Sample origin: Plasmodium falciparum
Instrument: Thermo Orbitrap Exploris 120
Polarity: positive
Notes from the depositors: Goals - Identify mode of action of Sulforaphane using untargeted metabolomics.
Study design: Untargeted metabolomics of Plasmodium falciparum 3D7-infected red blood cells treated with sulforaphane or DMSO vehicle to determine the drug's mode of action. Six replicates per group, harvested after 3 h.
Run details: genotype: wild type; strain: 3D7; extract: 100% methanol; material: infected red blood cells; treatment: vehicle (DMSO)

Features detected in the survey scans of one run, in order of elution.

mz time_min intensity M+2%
754.252 18.01 6.6e5 -
636.503 18.01 6.4e5 -
652.413 18.01 5.7e5 -
735.573 18.01 4.6e5 -
291.243 18.01 3.9e5 -
77.944 18.01 3.3e5 -
636.129 18.02 8.1e5 -
653.913 18.02 5.6e5 -
210.185 18.02 4.8e5 -
453.269 18.02 4.6e5 -
239.149 18.02 3.6e5 -
169.879 18.02 3.6e5 -
667.221 18.04 1.4e6 -
436.333 18.04 6.4e5 -
697.522 18.05 1.9e6 -
636.221 18.05 1.8e6 -
620.483 18.05 1.1e6 -
636.312 18.05 9.0e5 -
686.202 18.05 5.6e5 -
412.305 18.05 5.5e5 -
311.233 18.05 3.5e5 -
326.280 18.05 3.2e5 -
423.183 18.07 1.7e6 -
645.408 18.07 9.0e5 -
788.544 18.07 5.1e5 -
729.792 18.07 4.0e5 -
72.081 18.07 3.4e5 -
454.366 18.08 2.0e6 -
227.183 18.08 2.0e6 -
790.560 18.08 1.9e6 -
649.810 18.08 1.4e6 -
619.479 18.08 1.3e6 -
680.465 18.08 1.2e6 -
645.508 18.08 1.1e6 -
641.107 18.08 1.0e6 -
663.219 18.08 8.8e5 -
695.506 18.08 8.3e5 -
685.233 18.08 8.3e5 -
785.364 18.08 7.4e5 -
229.179 18.08 6.1e5 -
470.342 18.08 5.1e5 -
169.879 18.08 5.0e5 -
343.306 18.08 4.3e5 -
671.724 18.10 1.4e6 -
671.825 18.10 1.4e6 -
203.081 18.10 1.2e6 -
658.515 18.10 1.2e6 -
371.265 18.10 1.2e6 -
700.441 18.10 9.2e5 -
768.595 18.10 6.6e5 -
624.395 18.10 6.0e5 -
774.610 18.10 5.7e5 -
386.265 18.10 5.7e5 -
680.763 18.10 5.1e5 -
496.380 18.10 4.6e5 -
752.597 18.10 4.3e5 -
683.524 18.12 1.8e6 -
662.818 18.12 1.7e6 -
636.402 18.12 1.6e6 -
454.848 18.12 1.5e6 -
645.309 18.12 1.5e6 -
640.905 18.12 1.4e6 -
202.217 18.12 1.1e6 -
676.428 18.12 9.9e5 -
566.428 18.12 9.7e5 -
651.301 18.12 9.4e5 -
654.415 18.12 9.2e5 -
623.496 18.12 8.7e5 -
675.983 18.12 8.6e5 -
440.358 18.12 8.3e5 -
113.337 18.12 7.5e5 -
249.206 18.12 7.3e5 -
661.498 18.12 6.6e5 -
539.417 18.12 5.9e5 -
521.406 18.12 5.4e5 -
658.316 18.12 4.7e5 -
391.296 18.12 4.0e5 -
644.461 18.12 3.0e5 -
484.386 18.13 2.3e6 -
654.114 18.13 1.9e6 -
656.415 18.13 1.6e6 -
77.394 18.13 1.4e6 -
644.226 18.13 1.3e6 -
662.717 18.13 1.2e6 -
644.499 18.13 1.1e6 -
663.020 18.13 1.1e6 -
632.000 18.13 1.1e6 -
685.655 18.13 9.2e5 -
383.296 18.13 8.8e5 -
689.334 18.13 7.6e5 -
500.408 18.13 6.2e5 -
699.548 18.13 6.1e5 -
169.879 18.13 5.3e5 -
624.487 18.13 5.0e5 -
660.974 18.13 4.6e5 -
649.610 18.15 1.3e6 -
453.389 18.15 1.2e6 -
700.329 18.15 1.1e6 -
632.100 18.15 9.2e5 -
641.006 18.15 8.8e5 -
658.817 18.15 8.0e5 -
645.609 18.15 7.5e5 -
627.899 18.15 5.8e5 -
543.432 18.15 4.5e5 -
454.325 18.16 2.2e6 -
679.561 18.16 2.0e6 -
227.181 18.16 1.5e6 -
627.698 18.16 1.4e6 -
679.451 18.16 1.2e6 -
645.208 18.16 9.7e5 -
679.583 18.16 9.4e5 -
648.319 18.16 9.4e5 -
672.026 18.16 8.9e5 -
698.526 18.16 7.9e5 -
705.223 18.16 7.8e5 -
710.115 18.16 7.2e5 -
675.870 18.16 6.6e5 -
292.227 18.16 6.3e5 -
229.179 18.16 5.6e5 -
335.102 18.16 4.9e5 -
685.032 18.18 1.8e6 -
667.421 18.18 1.4e6 -
667.323 18.18 1.4e6 -
658.717 18.18 1.4e6 -
632.200 18.18 1.2e6 -
693.737 18.18 1.1e6 -
654.214 18.18 9.5e5 -
680.729 18.18 9.2e5 -
457.355 18.18 7.7e5 -
719.786 18.18 7.6e5 -
410.327 18.18 7.4e5 -
113.337 18.18 7.4e5 -
668.606 18.18 7.2e5 -
812.544 18.18 7.1e5 -
667.623 18.19 1.3e6 -
469.339 18.19 1.3e6 -
671.623 18.19 1.2e6 -
542.428 18.19 1.2e6 -
695.437 18.19 1.2e6 -
660.508 18.19 9.9e5 -
645.410 18.19 7.7e5 -
597.433 18.19 7.7e5 -
656.527 18.19 7.2e5 -
296.225 18.19 5.1e5 -
700.107 18.19 4.8e5 -
791.121 18.19 4.3e5 -
467.324 18.19 4.2e5 -
113.587 18.19 2.8e5 -
628.437 18.21 2.3e6 -
654.013 18.21 1.7e6 -
640.806 18.21 1.0e6 -
744.554 18.21 9.8e5 -
566.930 18.21 8.9e5 -
623.394 18.21 7.5e5 -
243.170 18.21 6.1e5 -
77.505 18.21 5.1e5 -
369.239 18.21 4.4e5 -
137.346 18.21 3.8e5 -
435.332 18.22 1.6e6 -
670.981 18.22 1.2e6 -
658.617 18.22 1.1e6 -
710.225 18.22 9.3e5 -
667.120 18.22 8.8e5 -
685.765 18.22 8.8e5 -
227.186 18.22 8.2e5 -
797.125 18.22 7.7e5 -
401.248 18.22 5.6e5 -
451.328 18.22 5.0e5 -
788.543 18.22 4.5e5 -
840.650 18.22 4.3e5 -
649.911 18.24 1.7e6 -
684.932 18.24 1.3e6 -
662.918 18.24 1.2e6 -
476.329 18.24 1.1e6 -
649.711 18.24 1.0e6 -
636.603 18.24 9.1e5 -
644.317 18.24 8.0e5 -
667.522 18.24 7.0e5 -
706.946 18.24 4.3e5 -
689.433 18.25 1.3e6 -
762.598 18.25 8.8e5 -
675.925 18.25 8.8e5 -
641.206 18.25 8.4e5 -
453.262 18.25 8.0e5 -
453.412 18.25 7.8e5 -
675.761 18.25 7.6e5 -
453.440 18.25 6.5e5 -
435.321 18.25 5.1e5 -
441.344 18.27 1.2e6 -
652.231 18.27 9.0e5 -
705.333 18.27 6.6e5 -
676.247 18.27 6.3e5 -
678.502 18.27 4.3e5 -
654.315 18.28 1.5e6 -
658.415 18.28 8.6e5 -
679.583 18.28 6.1e5 -
227.188 18.28 3.4e5 -
746.570 18.30 2.1e6 17
676.326 18.30 1.2e6 -
689.535 18.30 1.0e6 -
485.389 18.30 5.8e5 -
453.226 18.30 2.7e5 -
80.508 18.30 2.7e5 -
227.677 18.31 2.2e6 -
710.554 18.31 1.8e6 -
454.368 18.31 1.1e6 -
680.013 18.31 1.1e6 -
768.596 18.31 7.9e5 -
739.465 18.31 5.7e5 -
526.431 18.31 4.7e5 -
77.944 18.31 4.4e5 -
684.831 18.31 4.0e5 -
278.211 18.31 3.4e5 -
732.554 18.31 2.9e5 -
717.467 18.33 1.1e6 -
218.154 18.33 9.9e5 -
663.319 18.33 7.2e5 -
907.686 18.33 4.6e5 -
812.544 18.33 3.7e5 -
453.265 18.33 3.6e5 -
745.557 18.33 3.6e5 -
640.406 18.34 8.2e5 -
693.635 18.34 4.2e5 -
453.296 18.34 4.0e5 -
238.099 18.34 3.2e5 -
234.918 18.36 1.2e6 -
435.326 18.36 5.2e5 -
667.323 18.36 4.7e5 -
711.448 18.36 4.7e5 -
349.265 18.36 4.0e5 -
667.422 18.36 4.0e5 -
636.603 18.36 3.5e5 -
703.575 18.36 3.3e5 -
782.569 18.36 3.1e5 -
679.430 18.36 3.1e5 -
413.778 18.37 1.9e6 -
227.169 18.37 1.1e6 -
340.246 18.37 6.8e5 -
328.842 18.37 5.8e5 -
194.886 18.37 4.5e5 -
641.207 18.37 2.5e5 -
238.915 18.37 2.4e5 -
227.169 18.39 7.9e5 -
475.873 18.39 4.3e5 -
731.606 18.39 3.5e5 -
316.260 18.39 3.2e5 -
625.237 18.39 2.6e5 -
194.118 18.40 3.2e5 -
176.128 18.40 2.4e5 -
81.045 18.42 2.3e6 -
415.777 18.42 1.2e6 -
325.849 18.42 5.9e5 -
504.710 18.42 4.4e5 -
417.775 18.42 4.2e5 -
680.430 18.42 3.7e5 -
500.713 18.42 2.9e5 -
836.616 18.42 2.6e5 -
327.847 18.42 2.5e5 -
245.140 18.42 2.3e5 -
411.780 18.43 8.3e5 -
340.246 18.43 4.3e5 -
453.310 18.43 4.0e5 -
113.071 18.43 4.0e5 -
90.634 18.43 3.0e5 -
759.638 18.43 2.8e5 -
283.819 18.43 2.7e5 -
103.956 18.43 2.5e5 -
124.087 18.43 2.3e5 -
90.091 18.45 2.3e6 -
758.570 18.45 9.4e5 -
810.601 18.46 5.0e5 -
132.102 18.46 4.4e5 -
231.124 18.46 3.7e5 -
812.616 18.46 3.3e5 -
785.653 18.46 3.3e5 -
762.602 18.48 2.2e6 -
192.888 18.48 5.6e5 -
811.669 18.48 5.4e5 -
84.510 18.48 4.8e5 -
775.605 18.48 3.9e5 -
374.237 18.48 3.6e5 -
971.673 18.48 2.4e5 -
734.570 18.49 2.3e6 -
786.601 18.49 2.1e6 -
784.585 18.49 5.3e5 -
617.180 18.49 4.1e5 -
90.634 18.49 3.6e5 -
87.625 18.49 3.4e5 -
147.984 18.49 2.6e5 -
236.910 18.49 2.5e5 -
801.685 18.51 6.8e5 -
104.107 18.51 3.3e5 -
764.607 18.51 3.0e5 -
168.069 18.52 3.6e5 -
81.045 18.54 2.0e6 -
222.112 18.54 7.3e5 -
100.112 18.54 7.2e5 -
842.719 18.54 4.3e5 -
202.078 18.55 1.9e6 -
774.601 18.55 7.6e5 -
194.085 18.55 3.6e5 -
90.410 18.55 2.6e5 -
736.576 18.57 2.9e5 -
162.149 18.59 1.6e6 -
498.341 18.59 3.0e5 -
95.060 18.60 1.2e6 -
90.634 18.60 4.1e5 -
90.091 18.62 2.3e6 -
225.196 18.62 2.0e6 -
89.071 18.63 7.2e5 -
72.044 18.63 2.5e5 -
106.086 18.65 4.1e5 -
763.605 18.66 1.1e6 -
636.556 18.66 2.4e5 -
162.149 18.68 2.4e6 -
612.557 18.68 2.4e5 -
112.087 18.69 1.9e6 -
95.060 18.69 1.4e6 -
227.168 18.72 4.4e5 -
638.573 18.72 3.5e5 -
90.634 18.75 4.4e5 -
89.071 18.78 8.0e5 -
100.112 18.78 7.2e5 -
791.635 18.86 3.9e5 -
76.076 18.89 2.4e5 -
90.091 18.91 2.1e6 -
88.076 18.91 1.3e6 -
100.112 18.91 9.1e5 -
166.089 18.91 7.5e5 -
818.709 18.92 3.4e5 -
151.032 19.01 1.3e6 -
841.716 19.01 7.8e5 -
166.089 19.03 4.8e5 -
648.629 19.03 2.5e5 -
90.634 19.04 4.1e5 -
650.645 19.04 2.2e5 -
146.980 19.07 2.0e6 -
679.481 19.09 5.0e5 -
340.249 19.09 3.4e5 -
74.096 19.27 7.3e5 -
90.091 19.42 1.7e6 -
166.089 19.42 4.0e5 -
75.613 19.44 1.3e6 -
679.481 19.45 4.0e5 -
679.561 19.45 2.2e5 -
227.168 19.50 4.7e5 -
340.273 19.52 3.5e5 -
90.091 19.64 1.7e6 -
166.089 19.64 4.6e5 -
74.096 19.67 8.7e5 -
90.634 19.67 2.8e5 -
340.246 19.70 5.4e5 -
100.112 19.71 7.8e5 -
679.473 19.73 4.9e5 -
227.168 19.74 4.5e5 -
679.561 19.74 2.2e5 -
340.273 19.77 4.2e5 -
340.273 19.81 4.0e5 -
88.076 19.87 1.1e6 -
146.980 19.90 1.4e6 -
104.107 19.90 5.0e5 -
679.481 19.90 4.3e5 -
453.309 19.93 2.2e5 -
166.089 20.00 3.7e5 -
88.076 20.02 1.1e6 -
453.316 20.05 3.6e5 -
74.096 20.13 8.8e5 -
227.168 20.14 4.5e5 -
202.078 20.16 1.5e6 -
162.149 20.16 1.5e6 -
104.107 20.16 3.4e5 -
227.169 20.22 4.0e5 -
75.613 20.28 1.3e6 -
679.550 20.29 4.9e5 -
679.481 20.31 5.5e5 -
75.613 20.32 1.4e6 -
227.169 20.32 3.6e5 -
679.561 20.32 2.4e5 -
90.091 20.37 1.7e6 -
162.149 20.46 1.9e6 -
74.096 20.46 8.6e5 -
340.246 20.46 4.6e5 -
679.542 20.46 3.5e5 -
227.169 20.61 4.3e5 -
435.332 20.66 2.5e5 -
679.561 20.66 2.4e5 -
162.149 20.71 2.3e6 -
679.481 20.71 4.4e5 -
75.725 20.71 2.4e5 -
340.241 20.71 2.4e5 -
104.107 20.87 6.2e5 -
86.096 20.87 5.3e5 -
168.069 20.87 4.9e5 -
